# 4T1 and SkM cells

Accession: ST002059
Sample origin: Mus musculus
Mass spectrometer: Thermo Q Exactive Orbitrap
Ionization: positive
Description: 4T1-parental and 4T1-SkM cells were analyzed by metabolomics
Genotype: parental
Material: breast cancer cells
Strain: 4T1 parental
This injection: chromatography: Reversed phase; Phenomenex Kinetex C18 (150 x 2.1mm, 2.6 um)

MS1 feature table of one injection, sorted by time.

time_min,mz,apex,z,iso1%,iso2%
4.39,100.112,5.1e4,-,-,-
4.39,101.012,4.4e4,-,-,-
4.39,112.509,4.2e4,-,-,-
4.39,81.070,4.2e4,-,-,-
4.39,354.284,4.0e4,-,-,-
4.39,124.059,4.0e4,-,-,-
4.39,133.105,3.9e4,-,-,-
4.39,143.963,3.7e4,-,-,-
4.39,143.107,2.8e4,-,-,-
4.40,326.937,3.8e4,-,-,-
4.40,173.977,3.6e4,-,-,-
4.40,234.947,3.4e4,-,-,-
4.41,132.975,1.0e5,-,-,-
4.41,137.964,3.8e4,-,-,-
4.42,111.023,1.4e5,-,-,-
4.42,112.520,1.3e5,-,-,-
4.42,130.509,5.0e4,-,-,-
4.42,274.901,4.8e4,-,-,-
4.42,171.034,3.9e4,-,-,-
4.42,149.940,3.4e5,-,-,-
4.42,201.972,6.2e4,-,-,-
4.42,163.984,6.2e4,-,-,-
4.42,121.966,5.8e4,-,-,-
4.42,145.954,5.8e4,-,-,-
4.42,187.964,5.3e4,-,-,-
4.42,173.985,5.1e4,-,-,-
4.42,247.965,5.0e4,-,-,-
4.42,169.002,3.7e4,-,-,-
4.42,178.975,3.6e4,-,-,-
4.42,221.994,3.1e4,-,-,-
4.43,181.996,5.1e4,-,-,-
4.43,163.965,4.7e4,-,-,-
4.43,299.148,3.8e4,-,-,-
4.43,100.029,5.4e4,-,-,-
4.43,183.101,3.4e4,-,-,-
4.43,96.044,3.4e4,-,-,-
4.44,112.520,1.1e5,-,-,-
4.44,141.978,5.1e4,-,-,-
4.44,154.486,4.8e4,-,-,-
4.44,129.952,3.1e4,-,-,-
4.44,198.010,3.1e4,-,-,-
4.44,104.523,5.1e4,-,-,-
4.44,198.977,4.3e4,-,-,-
4.45,157.974,1.9e5,-,-,-
4.45,160.973,1.1e5,-,-,-
4.45,126.990,7.2e4,-,-,-
4.45,235.960,5.5e4,-,-,-
4.45,101.984,4.5e4,-,-,-
4.45,354.285,4.1e4,-,-,-
4.45,94.546,3.9e4,-,-,-
4.45,225.015,3.8e4,-,-,-
4.46,72.937,2.1e5,-,-,-
4.46,125.964,1.2e5,-,-,-
4.46,161.970,1.1e5,-,-,-
4.46,116.107,3.8e4,-,-,-
4.46,170.488,3.0e4,-,-,-
4.47,68.993,2.8e5,-,-,-
4.47,116.972,9.6e4,-,-,-
4.47,115.979,3.6e4,-,-,-
4.47,123.049,1.8e5,-,-,-
4.47,228.232,3.4e4,-,-,-
4.48,194.096,3.2e4,-,-,-
4.48,100.112,2.8e4,-,-,-
4.49,123.049,1.9e5,-,-,-
4.49,108.517,1.6e5,-,-,-
4.49,101.509,6.8e4,-,-,-
4.49,192.979,3.2e4,-,-,-
4.49,217.979,3.1e4,-,-,-
4.50,72.937,1.7e5,-,-,-
4.50,158.972,1.2e5,-,-,-
4.50,109.989,3.8e4,-,-,-
4.50,214.987,3.8e4,-,-,-
4.50,147.990,3.8e4,-,-,-
4.50,176.013,3.5e4,-,-,-
4.50,193.974,2.7e4,-,-,-
4.51,126.990,6.8e4,-,-,-
4.51,173.977,3.4e4,-,-,-
4.51,99.080,3.1e4,-,-,-
4.51,151.937,1.3e5,-,-,-
4.51,145.990,4.4e4,-,-,-
4.51,129.055,4.1e4,-,-,-
4.51,241.998,3.8e4,-,-,-
4.51,98.071,3.8e4,-,-,-
4.51,210.933,2.8e4,-,-,-
4.52,137.096,3.1e4,-,-,-
4.52,211.940,6.8e4,-,-,-
4.52,103.039,2.6e4,-,-,-
4.53,118.967,6.3e4,-,-,-
4.53,199.001,3.4e4,-,-,-
4.53,248.900,3.2e4,-,-,-
4.55,90.948,1.4e5,-,-,-
4.55,198.977,2.7e4,-,-,-
4.56,117.055,2.4e4,-,-,-
4.56,108.958,1.0e5,-,-,-
4.56,170.488,2.2e4,-,-,-
4.57,115.964,3.7e5,-,-,-
4.57,111.055,2.8e4,-,-,-
4.57,83.517,2.7e4,-,-,-
4.57,106.029,2.4e4,-,-,-
4.58,118.942,7.5e4,-,-,-
4.58,302.914,3.6e4,-,-,-
4.58,235.169,3.0e4,-,-,-
4.58,166.943,2.6e4,-,-,-
4.58,112.076,2.3e4,-,-,-
4.60,163.940,3.1e4,-,-,-
4.60,115.964,3.6e5,-,-,-
4.60,100.033,2.0e5,-,-,-
4.60,90.008,8.2e4,-,-,-
4.60,135.945,6.3e4,-,-,-
4.60,133.105,3.5e4,-,-,-
4.60,128.042,3.0e4,-,-,-
4.60,137.000,2.2e4,-,-,-
4.61,126.990,7.1e4,-,-,-
4.61,136.953,5.5e4,-,-,-
4.61,271.226,3.0e4,-,-,-
4.61,144.992,2.4e4,-,-,-
4.62,112.520,5.6e4,-,-,-
4.62,130.509,2.6e4,-,-,-
4.62,97.065,2.1e4,-,-,-
4.63,187.133,2.7e4,-,-,-
4.63,173.978,2.6e4,-,-,-
4.63,106.520,2.5e4,-,-,-
4.63,113.023,2.3e4,-,-,-
4.63,150.027,2.1e4,-,-,-
4.63,201.018,2.5e4,-,-,-
4.65,130.123,2.1e4,-,-,-
4.65,153.956,4.0e4,-,-,-
4.65,145.930,2.0e4,-,-,-
4.66,81.014,2.8e4,-,-,-
4.66,163.075,2.2e4,-,-,-
4.66,90.977,2.2e4,-,-,-
4.66,90.008,4.6e4,-,-,-
4.66,143.975,2.6e4,-,-,-
4.66,158.013,2.1e4,-,-,-
4.66,124.112,2.0e4,-,-,-
4.66,126.091,1.9e4,-,-,-
4.67,112.519,4.8e4,-,-,-
4.67,223.169,2.8e4,-,-,-
4.67,198.978,2.6e4,-,-,-
4.67,214.089,2.5e4,-,-,-
4.67,247.965,2.2e4,-,-,-
4.67,225.185,1.9e4,-,-,-
4.68,90.008,4.8e4,-,-,-
4.68,145.086,2.6e4,-,-,-
4.68,189.980,2.4e4,-,-,-
4.68,75.100,2.3e4,-,-,-
4.69,100.529,3.6e4,-,-,-
4.69,133.968,3.3e4,-,-,-
4.69,157.028,3.2e4,-,-,-
4.69,129.054,3.1e4,-,-,-
4.69,118.032,2.4e4,-,-,-
4.69,152.071,2.3e4,-,-,-
4.69,127.050,2.2e4,-,-,-
4.69,316.914,2.1e4,-,-,-
4.70,113.035,4.3e4,-,-,-
4.70,193.974,2.9e4,-,-,-
4.70,106.029,2.5e4,-,-,-
4.70,248.900,2.4e4,-,-,-
4.70,93.015,2.9e4,-,-,-
4.70,241.998,2.0e4,-,-,-
4.71,100.033,2.6e5,-,-,-
4.71,179.493,4.5e4,-,-,-
4.71,90.020,3.2e4,-,-,-
4.71,224.988,2.8e4,-,-,-
4.71,137.964,2.1e4,-,-,-
4.71,140.002,1.9e4,-,-,-
4.72,172.996,2.6e4,-,-,-
4.72,111.080,2.1e4,-,-,-
4.72,112.520,4.4e4,-,-,-
4.72,268.104,2.2e4,-,-,-
4.72,131.997,2.0e4,-,-,-
4.73,124.978,2.3e4,-,-,-
4.73,197.117,1.9e4,-,-,-
4.73,114.026,2.6e4,-,-,-
4.73,126.091,2.1e4,-,-,-
4.74,141.978,5.3e4,-,-,-
4.74,113.007,2.8e4,-,-,-
4.74,149.060,2.6e4,-,-,-
4.74,98.995,2.1e4,-,-,-
4.75,108.536,4.3e4,-,-,-
4.75,97.065,2.4e4,-,-,-
4.75,303.883,2.2e4,-,-,-
4.75,178.975,1.9e4,-,-,-
4.76,93.015,2.8e4,-,-,-
4.76,188.128,1.7e4,-,-,-
4.77,113.035,3.3e4,-,-,-
4.77,237.221,2.0e4,-,-,-
4.77,303.921,1.9e4,-,-,-
4.77,120.081,1.9e4,-,-,-
4.78,90.008,5.0e4,-,-,-
4.78,140.991,2.2e4,-,-,-
4.78,129.055,3.2e4,-,-,-
4.78,168.010,2.8e4,-,-,-
4.78,198.977,2.6e4,-,-,-
4.78,173.978,2.1e4,-,-,-
4.79,107.517,2.1e4,-,-,-
4.80,107.085,2.7e4,-,-,-
4.80,135.117,2.1e4,-,-,-
4.80,173.023,2.2e4,-,-,-
4.80,248.900,1.7e4,-,-,-
